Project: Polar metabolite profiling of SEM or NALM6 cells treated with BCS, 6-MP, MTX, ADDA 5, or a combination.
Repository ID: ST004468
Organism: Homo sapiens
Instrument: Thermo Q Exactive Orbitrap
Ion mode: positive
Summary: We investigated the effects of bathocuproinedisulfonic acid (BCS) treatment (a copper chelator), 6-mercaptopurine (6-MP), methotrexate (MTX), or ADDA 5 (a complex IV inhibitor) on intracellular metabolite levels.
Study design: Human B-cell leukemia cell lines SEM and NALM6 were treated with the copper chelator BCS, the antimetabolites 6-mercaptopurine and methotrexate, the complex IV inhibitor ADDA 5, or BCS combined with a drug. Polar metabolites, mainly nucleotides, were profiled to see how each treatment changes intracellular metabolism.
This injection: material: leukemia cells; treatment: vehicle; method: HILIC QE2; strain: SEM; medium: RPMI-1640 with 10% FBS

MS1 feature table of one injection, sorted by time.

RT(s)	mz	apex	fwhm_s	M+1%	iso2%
269	869.943	1.1e5	14	-	-
269	185.056	9.9e4	12	-	-
269	304.102	9.4e4	25	-	-
271	203.055	4.6e5	26	-	-
271	241.155	2.8e5	29	-	-
271	226.071	1.6e5	51	-	-
271	365.090	1.3e5	74	-	-
271	390.103	1.1e5	25	-	-
271	344.097	9.5e4	45	-	-
271	140.054	9.3e4	10	-	-
272	129.066	3.8e5	16	-	-
272	254.066	1.8e5	49	-	-
272	398.977	1.5e5	46	-	-
272	445.927	1.2e5	16	-	-
272	215.097	1.1e5	16	-	-
272	290.268	9.8e4	20	-	-
274	244.081	5.1e5	23	-	-
274	234.097	3.3e5	68	-	-
274	844.948	1.1e5	17	-	-
275	362.080	5.2e5	30	-	-
275	128.034	2.7e5	16	-	-
275	350.157	1.3e5	19	-	-
275	174.040	1.3e5	7	-	-
275	214.083	1.2e5	19	-	-
275	720.588	9.8e4	27	-	-
275	224.055	9.2e4	17	-	-
277	491.983	2.7e5	78	-	-
277	188.055	1.5e5	20	-	-
277	299.087	1.4e5	23	-	-
277	299.124	9.9e4	13	-	-
277	774.599	9.9e4	23	-	-
278	120.068	6.0e5	7	-	-
278	245.113	5.4e5	45	-	-
278	576.005	5.3e5	29	-	-
278	367.059	2.1e5	87	-	-
278	271.045	1.9e5	13	-	-
278	334.113	1.6e5	23	-	-
278	221.092	1.2e5	14	-	-
279	245.096	2.4e5	23	-	-
279	146.118	1.6e5	30	-	-
279	311.087	9.6e4	25	-	-
279	323.087	9.6e4	9	-	-
281	158.045	9.3e5	12	-	-
281	202.090	5.3e5	38	-	-
281	90.108	2.1e5	9	-	-
281	312.114	1.4e5	30	-	-
282	124.087	3.0e5	10	-	-
282	577.007	1.7e5	16	-	-
282	302.098	1.2e5	23	-	-
282	293.076	1.2e5	10	-	-
282	333.082	9.1e4	14	-	-
284	272.076	3.3e5	35	-	-
284	238.082	2.2e5	35	-	-
284	403.005	1.7e5	36	-	-
284	244.064	1.1e5	29	-	-
284	327.008	9.5e4	9	-	-
285	165.066	8.3e5	29	-	-
285	198.076	2.4e5	32	-	-
285	255.043	2.1e5	10	-	-
285	209.092	1.7e5	19	-	-
285	162.055	1.4e5	16	-	-
285	167.034	1.2e5	35	-	-
285	336.326	1.0e5	42	-	-
285	117.102	9.3e4	35	-	-
287	196.108	2.5e5	13	-	-
287	90.108	2.3e5	6	-	-
288	209.154	1.3e5	14	-	-
288	578.001	1.0e5	9	-	-
288	129.099	9.9e4	16	-	-
288	329.004	9.3e4	33	-	-
290	274.092	2.1e5	33	-	-
290	150.065	1.4e5	51	-	-
291	149.060	1.8e5	20	-	-
291	108.044	1.1e5	19	-	-
291	179.082	9.1e4	16	-	-
292	166.050	5.4e5	27	-	-
292	212.103	3.4e5	23	-	-
292	274.103	2.9e5	45	-	-
292	152.108	2.7e5	22	-	-
292	90.108	2.6e5	7	-	-
292	103.054	2.2e5	16	-	-
292	187.108	2.2e5	23	-	-
292	140.071	1.7e5	29	-	-
292	128.107	1.5e5	23	-	-
292	127.098	1.2e5	14	-	-
292	362.156	1.1e5	20	-	-
294	187.181	4.1e5	13	-	-
294	256.093	3.1e5	85	-	-
294	129.109	1.9e5	14	-	-
294	604.057	1.7e5	16	-	-
295	124.085	5.7e5	20	-	-
295	158.090	2.9e5	19	-	-
295	131.049	1.5e5	17	-	-
295	125.098	1.2e5	23	-	-
295	114.073	1.1e5	17	-	-
295	256.082	9.4e4	10	-	-
297	118.065	3.9e5	25	-	-
297	140.079	2.8e5	16	-	-
297	199.117	1.9e5	12	-	-
297	572.086	1.4e5	20	-	-
297	90.218	1.1e5	80	-	-
298	111.081	8.4e5	22	-	-
298	171.103	1.6e5	20	-	-
298	283.078	1.2e5	61	-	-
300	176.106	1.6e5	16	-	-
300	277.199	1.1e5	42	-	-
300	178.118	1.1e5	13	-	-
300	174.057	1.1e5	45	-	-
301	544.033	9.3e5	48	24	-
301	185.056	3.6e5	25	-	-
301	122.060	3.5e5	23	-	-
301	187.071	3.0e5	26	-	-
301	205.071	1.2e5	17	-	-
301	175.116	1.1e5	22	-	-
303	154.097	2.5e5	17	-	-
303	291.118	2.3e5	17	-	-
303	103.039	2.1e5	35	-	-
303	234.061	1.2e5	10	-	-
303	330.082	1.2e5	25	-	-
303	90.547	1.1e5	17	-	-
304	216.087	5.5e5	23	-	-
304	91.054	1.3e5	20	-	-
304	85.028	1.1e5	46	-	-
305	150.055	9.3e5	23	-	-
305	149.064	8.1e5	43	-	-
305	123.055	4.2e5	78	-	-
305	142.063	2.3e5	19	-	-
305	186.068	1.3e5	10	-	-
305	186.086	1.2e5	14	-	-
305	113.034	1.0e5	17	-	-
307	124.063	8.9e5	29	-	-
307	273.119	4.6e5	22	-	-
307	173.038	4.0e5	16	-	-
307	222.097	3.1e5	23	-	-
307	546.028	1.8e5	12	-	-
307	158.081	1.2e5	23	-	-
308	182.045	2.7e5	27	-	-
308	203.074	2.4e5	22	-	-
311	190.071	2.5e5	25	-	-
311	101.071	1.3e5	38	-	-
311	322.103	1.0e5	25	-	-
313	243.061	8.7e5	103	12	-
313	378.075	2.3e5	23	-	-
313	140.082	1.9e5	10	-	-
313	362.973	1.9e5	32	-	-
313	366.075	1.1e5	25	-	-
313	207.076	9.9e4	22	-	-
313	869.943	9.5e4	38	-	-
313	128.034	9.4e4	46	-	-
313	194.118	9.3e4	12	-	-
313	312.115	9.1e4	35	-	-
314	225.087	9.7e5	22	12	-
314	137.071	8.0e5	17	-	-
314	158.064	2.6e5	41	-	-
314	163.112	1.0e5	52	-	-
314	223.071	9.4e4	27	-	-
316	189.087	1.5e5	61	-	-
316	290.240	1.2e5	55	-	-
317	336.092	2.3e5	20	-	-
317	174.089	1.8e5	16	-	-
318	89.997	9.6e5	64	-	-
318	413.960	2.9e5	51	-	-
318	175.096	1.4e5	16	-	-
320	255.097	9.5e4	20	-	-
321	173.086	1.4e5	12	-	-
321	89.071	1.1e5	29	-	-
321	329.004	9.9e4	32	-	-
324	413.952	1.7e5	25	-	-
324	229.199	1.2e5	30	-	-
324	154.061	9.4e4	30	-	-
326	104.071	1.0e6	25	-	-
326	130.159	5.9e5	19	-	-
326	200.176	2.0e5	19	-	-
326	134.106	9.1e4	10	-	-
327	172.133	1.2e5	16	-	-
327	459.974	1.2e5	69	-	-
327	156.077	9.0e4	27	-	-
329	138.122	1.6e5	12	-	-
329	286.139	9.9e4	33	-	-
330	188.055	7.8e5	22	-	-
330	211.071	3.4e5	32	-	-
332	380.964	4.1e5	80	-	-
332	528.075	3.0e5	17	27	-
332	90.220	9.1e4	28	-	-
333	414.042	4.7e5	74	-	-
333	103.500	2.9e5	93	-	-
333	395.994	9.7e4	29	-	-
333	244.093	9.6e4	25	-	-
334	89.997	1.0e6	12	-	-
334	396.980	4.7e5	46	22	-
334	417.997	3.6e5	46	-	-
334	90.108	3.3e5	56	-	-
334	238.082	2.5e5	22	-	-
334	350.986	1.5e5	80	-	-
334	380.974	9.5e4	22	-	-
336	285.108	4.8e5	45	18	-
336	267.097	2.2e5	39	-	-
336	128.065	1.6e5	25	-	-
336	393.290	9.5e4	16	-	-
337	414.985	1.7e5	7	-	-
337	284.295	1.1e5	26	-	-
337	163.071	1.1e5	16	-	-
337	89.060	9.1e4	35	-	-
340	413.944	1.4e5	20	-	-
340	414.100	1.1e5	10	-	-
340	252.086	9.2e4	14	-	-
342	164.055	1.2e5	9	-	-
342	90.218	1.1e5	35	-	-
343	814.973	1.5e5	77	-	-
343	304.051	1.1e5	51	-	-
345	276.071	6.8e5	65	17	-
345	327.008	1.0e5	23	-	-
345	362.156	9.3e4	9	-	-
346	140.034	3.7e5	28	-	-
346	89.995	3.2e5	22	-	-
346	403.005	2.1e5	12	-	-
346	350.080	1.3e5	36	-	-
346	380.118	1.1e5	16	-	-
347	332.097	8.1e5	14	-	-
347	146.980	3.2e5	109	-	-
347	112.051	2.0e5	23	-	-
347	344.072	1.5e5	12	-	-
349	286.055	3.6e5	20	-	-
349	309.126	3.4e5	12	-	-
349	127.050	2.5e5	65	-	-
349	499.120	2.4e5	12	-	-
349	240.050	1.9e5	19	-	-
349	316.066	1.9e5	17	-	-
349	150.066	1.5e5	13	-	-
349	196.108	1.2e5	13	-	-
349	136.087	1.1e5	12	-	-
349	309.108	9.1e4	13	-	-
350	144.982	9.7e5	62	-	-
350	359.108	9.3e5	20	19	-
350	413.082	6.9e5	14	21	21
350	343.113	6.9e5	17	-	-
350	341.098	4.6e5	30	24	-
350	272.087	2.7e5	61	-	-
350	320.999	1.8e5	28	-	-
350	338.097	1.8e5	16	-	-
350	160.043	1.5e5	9	-	-
350	122.006	1.5e5	78	-	-
350	527.115	1.3e5	13	-	-
350	356.108	1.3e5	17	-	-
350	370.124	1.0e5	13	-	-
352	271.038	1.1e6	17	12	-
352	454.055	8.8e5	13	18	-
352	246.061	7.5e5	13	-	-
352	186.095	6.3e5	58	-	-
352	340.113	5.3e5	16	-	-
352	398.977	4.9e5	14	-	-
352	286.103	4.2e5	73	-	-
352	384.085	2.8e5	19	-	-
352	197.092	2.6e5	26	-	-
352	371.108	2.0e5	19	-	-
352	199.984	1.9e5	25	-	-
352	329.061	1.8e5	10	-	-
352	154.097	1.7e5	38	-	-
352	403.098	1.5e5	19	-	-
352	333.101	1.5e5	16	-	-
352	581.009	1.4e5	12	-	-
352	276.090	1.4e5	45	-	-
352	108.044	1.2e5	55	-	-
352	328.113	1.2e5	20	-	-
352	375.103	1.1e5	16	-	-
352	90.547	9.6e4	54	-	-
352	311.087	9.1e4	58	-	-
353	269.076	9.6e5	20	14	-
353	304.066	4.4e5	28	-	-
353	242.066	3.7e5	33	-	-
353	444.125	3.5e5	14	-	-
353	526.022	3.1e5	14	-	-
353	91.107	2.8e5	17	-	-
353	112.039	2.7e5	105	-	-
353	398.118	2.6e5	23	-	-
353	323.087	2.5e5	26	-	-
353	697.019	2.5e5	16	-	-
353	537.092	1.9e5	14	-	-
353	243.050	1.9e5	33	-	-
353	535.092	1.9e5	9	-	-
353	217.118	1.8e5	19	-	-
353	355.113	1.7e5	44	-	-
353	165.996	1.6e5	25	-	-
353	322.103	1.4e5	25	-	-
353	395.072	1.3e5	7	-	-
353	254.066	1.2e5	38	-	-
353	138.122	1.2e5	13	-	-
353	667.010	1.1e5	13	-	-
353	372.092	1.1e5	13	-	-
353	834.031	1.1e5	13	-	-
353	213.123	1.0e5	13	-	-
355	385.069	8.6e5	80	21	-
355	367.005	5.5e5	23	-	-
355	346.979	3.6e5	51	-	-
355	286.091	2.8e5	25	-	-
355	369.092	2.6e5	60	-	-
355	184.006	2.5e5	80	-	-
355	348.994	2.5e5	16	-	-
355	325.103	2.5e5	44	-	-
355	383.000	2.2e5	30	-	-
355	179.082	2.0e5	36	-	-
355	348.064	1.8e5	39	-	-
355	223.071	1.2e5	22	-	-
355	420.049	1.2e5	13	-	-
355	380.984	1.1e5	36	-	-
355	778.970	1.1e5	17	-	-
355	133.099	1.0e5	22	-	-
355	257.113	1.0e5	32	-	-
355	381.992	9.6e4	14	-	-
355	388.106	9.4e4	35	-	-
355	289.073	9.2e4	13	-	-
356	138.116	8.4e5	17	-	-
356	207.076	8.3e5	16	11	-
356	385.087	5.5e5	19	-	-
356	335.106	2.6e5	17	-	-
356	153.042	2.4e5	26	-	-
356	140.017	2.4e5	38	-	-
356	302.989	1.9e5	62	-	-
356	620.063	1.9e5	62	-	-
356	168.090	1.7e5	14	-	-
356	400.106	1.5e5	19	-	-
356	270.061	1.4e5	9	-	-
356	170.007	1.3e5	35	-	-
356	406.015	1.2e5	26	-	-
356	354.082	1.2e5	9	-	-
356	304.150	1.0e5	12	-	-
356	240.098	9.7e4	22	-	-
358	162.076	4.4e5	71	-	-
358	296.097	3.0e5	33	-	-
358	817.932	2.0e5	67	-	-
358	113.071	2.0e5	48	-	-
358	679.009	1.7e5	41	-	-
358	147.092	1.4e5	30	-	-
358	386.119	1.2e5	16	-	-
358	158.118	1.2e5	32	-	-
358	188.092	1.2e5	25	-	-
358	502.243	1.2e5	9	-	-
358	74.087	1.2e5	13	-	-
358	344.117	1.1e5	20	-	-
358	170.045	1.0e5	65	-	-
358	209.045	9.7e4	17	-	-
358	80.049	9.1e4	10	-	-
359	319.020	8.6e5	38	18	-
359	561.074	7.4e5	19	27	-
359	119.090	3.9e5	17	-	-
359	335.015	3.8e5	30	-	-
359	336.023	3.0e5	33	-	-
359	227.103	2.7e5	26	-	-
359	261.060	1.4e5	30	-	-
359	664.456	1.4e5	36	-	-
359	787.603	1.3e5	12	-	-
359	225.039	1.2e5	16	-	-
359	157.050	1.1e5	10	-	-
359	130.086	1.0e5	12	-	-
359	746.568	9.8e4	22	-	-
360	459.070	3.3e5	35	-	-
360	209.092	2.8e5	17	-	-
360	350.002	2.5e5	29	-	-
360	150.001	2.0e5	41	-	-
360	254.012	1.7e5	45	-	-
360	130.061	1.5e5	44	-	-
360	441.059	1.4e5	48	-	-
360	181.050	1.2e5	13	-	-
360	302.087	1.2e5	35	-	-
360	312.118	1.1e5	12	-	-
360	258.097	9.3e4	13	-	-
362	277.103	5.0e5	23	-	-
362	228.098	2.8e5	19	-	-
362	299.087	1.5e5	25	-	-
362	810.599	1.5e5	55	-	-
362	358.368	1.0e5	25	-	-
362	362.127	9.1e4	15	-	-
363	201.051	2.6e5	17	-	-
363	365.091	2.2e5	71	-	-
363	226.090	1.5e5	20	-	-
363	300.064	1.4e5	35	-	-
363	680.478	1.4e5	77	-	-
365	788.615	4.9e5	55	-	-
365	761.586	3.4e5	26	35	-
365	254.085	2.2e5	20	-	-
365	181.097	1.9e5	38	-	-
365	319.113	1.0e5	25	-	-
365	284.076	9.3e4	12	-	-
366	173.056	8.4e5	23	-	-
366	263.102	1.2e5	20	-	-
366	218.085	1.1e5	35	-	-
368	591.085	3.4e5	67	-	-
368	124.039	2.5e5	36	-	-
368	136.039	1.8e5	45	-	-
368	251.102	1.8e5	28	-	-
368	142.074	1.4e5	39	-	-
368	200.184	1.3e5	182	-	-
368	517.041	1.3e5	33	-	-
368	161.096	1.2e5	26	-	-
368	191.028	1.1e5	35	-	-
369	195.077	7.1e5	57	12	-
369	275.123	5.7e5	35	-	-
369	232.101	5.6e5	36	-	-
369	299.123	4.3e5	23	-	-
369	198.076	4.0e5	23	-	-
